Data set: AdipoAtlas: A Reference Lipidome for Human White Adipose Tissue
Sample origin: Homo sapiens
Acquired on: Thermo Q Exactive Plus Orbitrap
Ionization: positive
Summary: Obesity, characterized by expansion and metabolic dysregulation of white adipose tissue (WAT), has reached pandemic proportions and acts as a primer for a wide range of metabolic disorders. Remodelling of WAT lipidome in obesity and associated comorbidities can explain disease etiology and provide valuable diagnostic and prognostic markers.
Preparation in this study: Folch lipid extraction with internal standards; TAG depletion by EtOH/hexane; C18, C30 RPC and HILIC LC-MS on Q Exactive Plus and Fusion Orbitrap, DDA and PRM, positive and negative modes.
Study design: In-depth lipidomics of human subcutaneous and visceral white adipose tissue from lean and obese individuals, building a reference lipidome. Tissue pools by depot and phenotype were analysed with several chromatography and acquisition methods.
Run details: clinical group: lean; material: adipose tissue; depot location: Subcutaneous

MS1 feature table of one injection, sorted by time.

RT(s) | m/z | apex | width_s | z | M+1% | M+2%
48 | 626.520 | 7.2e5 | 4 | - | - | -
48 | 334.479 | 6.9e5 | 3 | - | - | -
48 | 198.149 | 6.5e5 | 7 | - | - | -
48 | 810.682 | 6.5e5 | 5 | - | - | -
48 | 442.338 | 6.3e5 | 3 | - | - | -
48 | 184.133 | 5.6e5 | 10 | - | - | -
48 | 226.180 | 5.2e5 | 5 | - | - | -
48 | 547.281 | 2.6e6 | 6 | 1 | 36 | -
48 | 626.484 | 2.1e6 | 6 | 1 | 34 | -
48 | 355.213 | 1.3e6 | 5 | - | - | -
48 | 316.239 | 9.8e5 | 5 | - | - | -
48 | 437.374 | 8.8e5 | 5 | - | - | -
48 | 325.293 | 7.3e5 | 7 | - | - | -
48 | 351.578 | 7.1e5 | 8 | - | - | -
49 | 249.065 | 2.6e6 | 10 | - | - | -
49 | 384.772 | 2.1e6 | 9 | - | - | -
49 | 226.165 | 2.1e6 | 7 | - | - | -
49 | 554.463 | 1.8e6 | 5 | - | - | -
49 | 682.474 | 1.3e6 | 8 | - | - | -
49 | 642.515 | 1.2e6 | 8 | - | - | -
49 | 652.500 | 1.0e6 | 6 | - | - | -
49 | 230.212 | 1.0e6 | 19 | - | - | -
49 | 231.120 | 9.4e5 | 7 | - | - | -
49 | 542.390 | 8.9e5 | 6 | - | - | -
49 | 189.052 | 8.8e5 | 8 | - | - | -
49 | 575.377 | 8.6e5 | 5 | - | - | -
49 | 596.510 | 8.5e5 | 4 | - | - | -
49 | 526.863 | 8.4e5 | 5 | - | - | -
49 | 714.572 | 7.3e5 | 7 | - | - | -
49 | 369.352 | 6.8e5 | 3 | - | - | -
49 | 905.831 | 6.6e5 | 6 | - | - | -
49 | 190.108 | 6.3e5 | 6 | - | - | -
49 | 242.175 | 5.8e5 | 7 | - | - | -
49 | 423.326 | 5.6e5 | 4 | - | - | -
49 | 331.304 | 5.5e5 | 4 | - | - | -
49 | 500.380 | 5.4e5 | 4 | - | - | -
49 | 747.450 | 5.3e5 | 8 | - | - | -
49 | 626.499 | 2.2e6 | 6 | 1 | 41 | -
49 | 212.165 | 1.5e6 | 8 | - | - | -
49 | 361.183 | 1.2e6 | 6 | - | - | -
49 | 598.489 | 1.1e6 | 9 | - | - | -
49 | 666.492 | 9.6e5 | 6 | - | - | -
49 | 461.273 | 9.4e5 | 6 | - | - | -
49 | 195.118 | 9.1e5 | 2 | - | - | -
49 | 340.260 | 6.9e5 | 6 | - | - | -
49 | 758.599 | 6.6e5 | 8 | - | - | -
49 | 419.352 | 5.3e5 | 6 | - | - | -
49 | 818.723 | 5.0e5 | 4 | - | - | -
49 | 156.102 | 5.0e5 | 7 | - | - | -
50 | 380.209 | 2.3e6 | 7 | - | - | -
50 | 342.212 | 1.7e6 | 8 | - | - | -
50 | 382.205 | 9.9e5 | 6 | - | - | -
50 | 412.218 | 9.0e5 | 9 | - | - | -
50 | 696.526 | 8.5e5 | 6 | - | - | -
50 | 196.154 | 8.3e5 | 8 | - | - | -
50 | 228.069 | 6.9e5 | 319 | - | - | -
50 | 370.307 | 6.1e5 | 5 | - | - | -
51 | 181.072 | 1.4e6 | 6 | - | - | -
51 | 195.127 | 1.1e6 | 8 | - | - | -
51 | 519.460 | 9.4e5 | 9 | - | - | -
51 | 504.441 | 6.7e5 | 5 | - | - | -
51 | 328.197 | 6.4e5 | 5 | - | - | -
51 | 517.390 | 6.1e5 | 5 | - | - | -
51 | 358.295 | 4.8e5 | 10 | - | - | -
51 | 628.427 | 4.2e5 | 6 | - | - | -
51 | 670.510 | 1.8e6 | 7 | 1 | 41 | 28
51 | 640.536 | 8.7e5 | 7 | - | - | -
51 | 581.414 | 8.3e5 | 5 | 2 | 74 | -
51 | 174.082 | 8.3e5 | 8 | - | - | -
51 | 539.403 | 6.7e5 | 6 | - | - | -
51 | 744.583 | 5.9e5 | 6 | - | - | -
51 | 176.118 | 4.9e5 | 4 | - | - | -
51 | 257.222 | 4.6e5 | 3 | - | - | -
52 | 584.473 | 2.6e6 | 6 | 1 | 40 | -
52 | 576.411 | 2.6e6 | 6 | - | - | -
52 | 235.118 | 1.1e6 | 8 | - | - | -
52 | 256.851 | 1.0e6 | 7 | - | - | -
52 | 372.322 | 9.9e5 | 6 | - | - | -
52 | 200.128 | 8.4e5 | 4 | - | - | -
52 | 295.191 | 8.1e5 | 8 | - | - | -
52 | 313.274 | 7.4e5 | 6 | - | - | -
52 | 603.426 | 7.0e5 | 6 | 2 | 75 | -
52 | 824.577 | 5.5e5 | 4 | - | - | -
52 | 813.579 | 5.0e5 | 5 | - | - | -
52 | 700.474 | 4.3e5 | 3 | - | - | -
52 | 743.498 | 2.0e6 | 10 | - | - | -
52 | 620.437 | 1.9e6 | 7 | - | - | -
52 | 253.165 | 1.7e6 | 8 | - | - | -
52 | 342.254 | 1.3e6 | 6 | - | - | -
52 | 740.551 | 9.3e5 | 7 | - | - | -
52 | 301.126 | 9.3e5 | 6 | - | - | -
52 | 395.220 | 9.0e5 | 7 | - | - | -
52 | 316.285 | 8.9e5 | 12 | - | - | -
52 | 686.541 | 8.4e5 | 8 | - | - | -
52 | 337.167 | 7.9e5 | 5 | - | - | -
52 | 189.102 | 7.9e5 | 6 | - | - | -
52 | 586.416 | 7.6e5 | 5 | - | - | -
52 | 715.539 | 7.5e5 | 6 | - | - | -
52 | 281.248 | 7.1e5 | 11 | - | - | -
52 | 695.407 | 6.8e5 | 5 | - | - | -
52 | 298.246 | 5.1e5 | 11 | - | - | -
52 | 788.609 | 4.5e5 | 2 | - | - | -
52 | 181.122 | 4.0e5 | 11 | - | - | -
53 | 842.583 | 7.5e5 | 11 | - | - | -
53 | 684.562 | 6.9e5 | 6 | - | - | -
53 | 153.101 | 5.9e5 | 8 | - | - | -
53 | 233.079 | 2.1e6 | 9 | - | - | -
53 | 206.139 | 1.7e6 | 9 | - | - | -
53 | 802.625 | 6.1e5 | 6 | - | - | -
53 | 619.403 | 5.8e5 | 6 | - | - | -
53 | 539.905 | 5.5e5 | 4 | - | - | -
53 | 553.419 | 4.9e5 | 3 | - | - | -
54 | 299.258 | 2.5e6 | 8 | 1 | 22 | -
54 | 316.154 | 2.3e6 | 10 | - | - | -
54 | 207.149 | 2.1e6 | 8 | - | - | -
54 | 694.404 | 1.9e6 | 7 | - | - | -
54 | 628.499 | 1.9e6 | 7 | 1 | 33 | -
54 | 400.254 | 1.7e6 | 7 | - | - | -
54 | 714.536 | 1.6e6 | 6 | - | - | -
54 | 296.170 | 1.4e6 | 11 | - | - | -
54 | 456.244 | 1.1e6 | 10 | - | - | -
54 | 197.129 | 7.1e5 | 8 | - | - | -
54 | 798.557 | 7.1e5 | 9 | - | - | -
54 | 270.218 | 7.1e5 | 7 | - | - | -
54 | 417.307 | 7.0e5 | 5 | - | - | -
54 | 342.080 | 6.6e5 | 9 | - | - | -
54 | 621.440 | 6.1e5 | 5 | - | - | -
54 | 283.263 | 4.8e5 | 2 | - | - | -
54 | 254.090 | 3.8e5 | 4 | - | - | -
54 | 191.023 | 1.9e6 | 11 | - | - | -
54 | 770.526 | 1.9e6 | 9 | 1 | 44 | -
54 | 814.552 | 1.7e6 | 11 | 1 | 46 | -
54 | 377.178 | 1.1e6 | 7 | - | - | -
54 | 656.531 | 8.5e5 | 11 | - | - | -
54 | 575.432 | 6.1e5 | 3 | - | - | -
54 | 788.526 | 6.1e5 | 11 | - | - | -
54 | 445.392 | 5.9e5 | 12 | - | - | -
54 | 316.321 | 5.3e5 | 6 | - | - | -
54 | 730.567 | 5.1e5 | 10 | - | - | -
54 | 744.500 | 4.9e5 | 6 | - | - | -
54 | 863.628 | 4.8e5 | 18 | - | - | -
54 | 186.112 | 4.7e5 | 10 | - | - | -
54 | 625.941 | 4.6e5 | 4 | - | - | -
54 | 233.150 | 4.4e5 | 11 | - | - | -
54 | 468.371 | 4.4e5 | 8 | - | - | -
54 | 714.463 | 3.9e5 | 4 | - | - | -
55 | 386.238 | 2.0e6 | 7 | 1 | 22 | -
55 | 500.270 | 1.1e6 | 14 | - | - | -
55 | 728.588 | 6.9e5 | 7 | - | - | -
55 | 329.243 | 4.9e5 | 6 | - | - | -
55 | 280.147 | 3.5e5 | 4 | - | - | -
55 | 572.437 | 2.4e6 | 7 | 1 | 32 | -
55 | 314.217 | 2.1e6 | 8 | 1 | 18 | -
55 | 389.276 | 1.3e6 | 9 | 1 | 34 | -
55 | 738.430 | 8.7e5 | 7 | 1 | 53 | -
55 | 355.196 | 4.3e5 | 6 | - | - | -
55 | 673.528 | 4.1e5 | 7 | - | - | -
56 | 293.091 | 2.1e6 | 9 | - | - | -
56 | 784.577 | 7.4e5 | 6 | 1 | 52 | -
56 | 663.429 | 5.0e5 | 5 | - | - | -
56 | 463.397 | 4.6e5 | 10 | - | - | -
56 | 165.102 | 4.4e5 | 7 | - | - | -
56 | 247.115 | 3.4e5 | 7 | - | - | -
56 | 345.152 | 1.0e6 | 13 | - | - | -
56 | 167.129 | 1.0e6 | 8 | - | - | -
56 | 195.119 | 7.2e5 | 4 | - | - | -
56 | 630.442 | 6.4e5 | 7 | - | - | -
56 | 181.107 | 6.0e5 | 10 | - | - | -
56 | 871.621 | 3.5e5 | 3 | - | - | -
56 | 726.572 | 3.4e5 | 6 | - | - | -
56 | 328.233 | 3.2e5 | 5 | - | - | -
57 | 153.066 | 1.5e6 | 10 | - | - | -
57 | 758.562 | 1.4e6 | 7 | 1 | 45 | -
57 | 659.513 | 8.6e5 | 9 | - | - | -
57 | 239.142 | 8.2e5 | 4 | - | - | -
57 | 700.556 | 7.9e5 | 6 | 1 | 52 | -
57 | 330.212 | 7.4e5 | 11 | - | - | -
57 | 835.593 | 3.7e5 | 4 | - | - | -
57 | 307.227 | 3.1e5 | 3 | - | - | -
57 | 678.479 | 2.0e6 | 7 | 1 | 37 | -
57 | 271.227 | 1.6e6 | 10 | 1 | 17 | -
57 | 295.227 | 1.2e6 | 14 | - | - | -
57 | 672.526 | 1.1e6 | 7 | - | - | -
57 | 285.210 | 6.7e5 | 8 | - | - | -
57 | 665.466 | 5.1e5 | 5 | - | - | -
57 | 235.169 | 4.0e5 | 15 | - | - | -
57 | 707.455 | 3.9e5 | 6 | - | - | -
57 | 732.537 | 3.6e5 | 3 | - | - | -
57 | 197.154 | 3.4e5 | 9 | - | - | -
57 | 843.587 | 3.3e5 | 4 | - | - | -
58 | 444.280 | 1.6e6 | 8 | 1 | 23 | -
58 | 438.306 | 1.2e6 | 13 | - | - | -
58 | 704.506 | 9.9e5 | 7 | - | - | -
58 | 430.265 | 9.8e5 | 9 | - | - | -
58 | 325.237 | 5.1e5 | 10 | - | - | -
58 | 612.934 | 3.2e5 | 5 | - | - | -
58 | 505.390 | 2.8e5 | 4 | - | - | -
58 | 159.008 | 1.1e6 | 7 | - | - | -
58 | 358.207 | 4.5e5 | 39 | - | - | -
58 | 487.844 | 4.4e5 | 5 | - | - | -
